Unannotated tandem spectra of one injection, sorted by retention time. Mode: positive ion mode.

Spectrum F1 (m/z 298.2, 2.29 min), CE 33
135.9  100
137.0  3
145.1  3
162.9  7

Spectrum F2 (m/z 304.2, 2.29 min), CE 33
198.5  3
199.2  15
285.4  3
286.0  5
286.8  100

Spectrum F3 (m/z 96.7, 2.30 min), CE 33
69.0  1
97.0  100

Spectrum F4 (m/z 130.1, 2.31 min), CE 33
74.0  3
111.0  1
130.0  100

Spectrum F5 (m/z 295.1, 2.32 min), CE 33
122.8  3
130.1  100
143.1  3
193.4  11
207.2  2
210.1  2
223.7  72
232.8  10
248.3  3
250.6  15
251.4  4
261.8  31
276.3  11
277.2  19
278.1  9

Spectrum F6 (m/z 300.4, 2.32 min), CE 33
101.9  9
123.1  8
130.1  3
159.1  4
193.3  100
216.0  19
234.4  13

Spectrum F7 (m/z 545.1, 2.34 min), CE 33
320.1  2
330.2  49
348.1  29
366.1  100
491.7  10
510.0  3
527.3  11
528.0  54

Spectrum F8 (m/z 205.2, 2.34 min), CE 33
149.0  10
169.1  11
170.0  25
174.0  3
186.1  48
187.0  100
187.9  9

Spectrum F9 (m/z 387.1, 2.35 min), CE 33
174.1  27
190.0  46
350.4  4
351.4  39
352.1  100
368.3  2
369.2  4
370.0  4

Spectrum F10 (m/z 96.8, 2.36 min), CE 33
68.9  1
96.9  100

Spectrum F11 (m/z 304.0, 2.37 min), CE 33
111.1  2
199.1  19
285.2  3
286.0  6
286.8  100

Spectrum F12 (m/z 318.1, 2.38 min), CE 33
121.1  5
179.0  6
180.2  7
187.0  17
205.1  72
229.1  35
247.1  59
265.0  100
282.9  4
300.4  10
301.1  69

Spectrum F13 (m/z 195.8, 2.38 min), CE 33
162.9  11
163.9  100
177.1  4
178.0  5
179.1  2
181.8  4

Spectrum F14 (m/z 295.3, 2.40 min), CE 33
123.0  5
164.3  3
166.1  3
193.1  18
193.9  3
223.6  100
224.3  7
232.1  3
232.8  5
250.3  16
251.1  14
277.2  2

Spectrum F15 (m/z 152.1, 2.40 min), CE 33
89.0  2
106.9  3
109.0  3
123.0  73
124.0  14
125.0  3
133.1  8
134.9  100
136.0  2
152.0  9

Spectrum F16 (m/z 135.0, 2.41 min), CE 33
73.0  3
88.9  100
107.0  4
117.0  5
134.9  30

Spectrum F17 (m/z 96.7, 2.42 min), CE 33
95.9  80
97.0  100

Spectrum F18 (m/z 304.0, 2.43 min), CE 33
111.0  3
199.0  22
272.1  2
285.5  6
286.4  19
287.1  100

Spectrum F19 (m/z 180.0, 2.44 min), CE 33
132.1  25
132.9  44
134.0  33
135.0  4
144.8  4
146.8  6
147.9  7
151.1  7
152.1  4
161.1  12
162.2  16
163.1  100
180.0  2

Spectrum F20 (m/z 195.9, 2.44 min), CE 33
163.2  15
163.9  100
177.0  10
178.0  4
179.1  3
181.9  5

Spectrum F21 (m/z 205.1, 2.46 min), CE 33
149.1  11
168.9  10
170.1  27
174.0  3
186.1  49
187.1  100
188.0  7

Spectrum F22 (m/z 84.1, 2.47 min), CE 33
83.8  100

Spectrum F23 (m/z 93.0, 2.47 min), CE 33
56.8  1
60.9  20
74.0  1
75.0  5
76.0  2
81.0  1
92.9  100

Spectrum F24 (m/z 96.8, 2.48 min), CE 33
67.9  1
68.9  1
96.9  100

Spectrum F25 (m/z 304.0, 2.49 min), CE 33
199.1  17
225.1  3
285.7  6
286.9  100

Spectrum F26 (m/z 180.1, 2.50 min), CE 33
131.9  10
133.0  48
134.0  48
135.0  10
146.9  3
147.9  4
150.9  2
152.1  2
161.1  7
162.1  11
163.0  100

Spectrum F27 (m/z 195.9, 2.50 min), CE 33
163.2  16
163.9  100
177.0  4
178.0  4
179.1  3
181.7  6

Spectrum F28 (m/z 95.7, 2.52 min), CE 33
79.1  1
95.9  100

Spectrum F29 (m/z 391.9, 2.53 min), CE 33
148.9  100
150.1  5
167.0  24
259.4  2
260.6  11
278.5  6
279.1  24
280.0  4
319.1  2
344.2  27
345.1  5
373.6  4
374.4  15

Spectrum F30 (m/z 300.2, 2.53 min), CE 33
283.1  100

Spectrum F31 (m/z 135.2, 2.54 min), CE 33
88.1  2
89.0  100
106.9  5
116.9  2
134.9  27

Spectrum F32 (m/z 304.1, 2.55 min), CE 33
110.9  2
198.9  20
286.2  21
286.9  100

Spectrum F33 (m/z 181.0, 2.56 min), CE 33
122.0  31
132.1  7
133.1  76
134.0  100
135.1  21
136.1  29
138.1  3
149.0  14
152.9  7
160.9  2
162.0  8
163.1  77
164.1  62

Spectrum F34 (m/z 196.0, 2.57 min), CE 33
163.2  13
163.9  100
177.2  4
178.1  4
179.1  3
181.6  6

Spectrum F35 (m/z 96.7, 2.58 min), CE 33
55.1  1
97.0  100

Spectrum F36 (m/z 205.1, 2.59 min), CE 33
149.0  12
169.1  14
170.2  24
186.0  56
187.0  100
187.9  7

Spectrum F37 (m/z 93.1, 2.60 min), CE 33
56.8  1
61.0  29
74.8  6
93.1  100

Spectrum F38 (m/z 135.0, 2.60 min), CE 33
88.9  100
107.0  5
116.9  4
135.1  44

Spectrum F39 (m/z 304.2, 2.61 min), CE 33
177.1  3
199.2  22
205.1  4
285.3  5
286.4  18
287.0  100

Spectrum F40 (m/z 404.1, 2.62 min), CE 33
180.1  4
207.1  22
225.1  100
386.5  5

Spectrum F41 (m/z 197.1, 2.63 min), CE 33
151.0  5
163.9  13
178.0  13
179.1  100

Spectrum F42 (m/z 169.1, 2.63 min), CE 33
150.2  5
151.0  100

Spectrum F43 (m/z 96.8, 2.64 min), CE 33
68.9  1
97.0  100

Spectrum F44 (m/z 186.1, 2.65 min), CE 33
110.0  100
110.9  7
139.0  2
156.9  4
167.0  39
168.1  7
169.1  3

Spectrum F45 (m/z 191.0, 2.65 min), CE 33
118.1  7
119.0  5
125.9  2
130.1  12
135.1  4
144.1  4
154.9  2
159.0  4
159.8  2
161.0  5
162.0  3
163.1  3
172.1  48
173.0  100
174.1  15

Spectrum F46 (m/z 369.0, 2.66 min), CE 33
110.0  6
185.1  100

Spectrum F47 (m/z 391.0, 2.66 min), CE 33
206.1  3
207.1  100

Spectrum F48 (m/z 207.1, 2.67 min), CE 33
82.1  4
88.9  4
106.9  10
110.0  9
126.2  8
130.0  6
133.1  11
133.8  4
149.1  4
150.0  8
151.0  27
159.1  8
161.2  17
170.8  23
173.9  25
175.0  8
179.4  4
188.0  41
189.0  100
190.1  60
192.0  27
207.3  20

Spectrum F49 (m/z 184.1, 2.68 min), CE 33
108.9  13
109.9  100
138.9  2
156.9  3
166.0  6
167.1  37

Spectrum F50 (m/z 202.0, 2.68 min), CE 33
102.0  5
111.0  2
112.9  3
127.2  2
140.8  3
144.9  8
155.0  7
156.0  13
157.0  6
159.0  6
165.1  3
166.1  9
167.1  7
169.0  18
170.0  7
173.1  5
174.1  4
183.0  47
184.1  93
185.1  100

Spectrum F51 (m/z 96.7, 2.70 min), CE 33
95.9  84
96.9  100

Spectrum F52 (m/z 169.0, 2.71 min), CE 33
141.1  11
150.0  32
151.1  100
152.1  4

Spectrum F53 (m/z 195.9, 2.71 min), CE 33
163.1  14
163.9  100
177.1  4
178.1  5
179.0  3
181.8  5

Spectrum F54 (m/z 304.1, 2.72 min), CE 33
199.0  19
271.0  2
286.8  100

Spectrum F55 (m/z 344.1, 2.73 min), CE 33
327.2  100

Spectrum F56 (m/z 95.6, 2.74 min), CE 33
68.0  1
95.8  100

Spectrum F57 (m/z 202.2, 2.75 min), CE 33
154.0  4
154.9  24
155.9  100
157.0  2
184.0  5
184.9  9

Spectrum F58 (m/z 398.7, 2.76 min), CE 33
154.1  16
200.0  100

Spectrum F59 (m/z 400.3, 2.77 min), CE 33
154.1  7
200.1  100

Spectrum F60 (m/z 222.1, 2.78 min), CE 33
84.0  11
119.1  3
127.2  4
135.2  3
149.0  2
151.0  3
153.1  3
161.1  4
165.0  10
174.6  7
175.3  9
176.2  4
177.1  6
178.1  10
179.1  4
185.0  2
189.0  3
190.0  3
193.3  3
203.2  20
204.2  100
205.2  9

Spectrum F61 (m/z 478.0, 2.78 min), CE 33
149.0  36
154.1  5
200.1  20
204.9  13
278.2  15
279.0  100
280.1  7
295.1  10
296.1  15
297.1  6
298.2  7
335.0  11
403.5  6
404.1  11
406.2  12
433.4  12
434.6  10
435.4  8
446.3  9
459.3  12
460.3  14
461.1  7

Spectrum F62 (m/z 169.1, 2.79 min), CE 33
122.0  2
136.9  5
140.0  3
141.0  20
150.1  48
151.1  100
152.2  39

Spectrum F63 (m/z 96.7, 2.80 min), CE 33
95.9  87
96.9  100

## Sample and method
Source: Nicotiana tabacum
Material: leaf
Method: LC-MS positive ion mode, Thermo LTQ
Strain: White Burley
Project: M-CMV infected Nicotiana tabacum
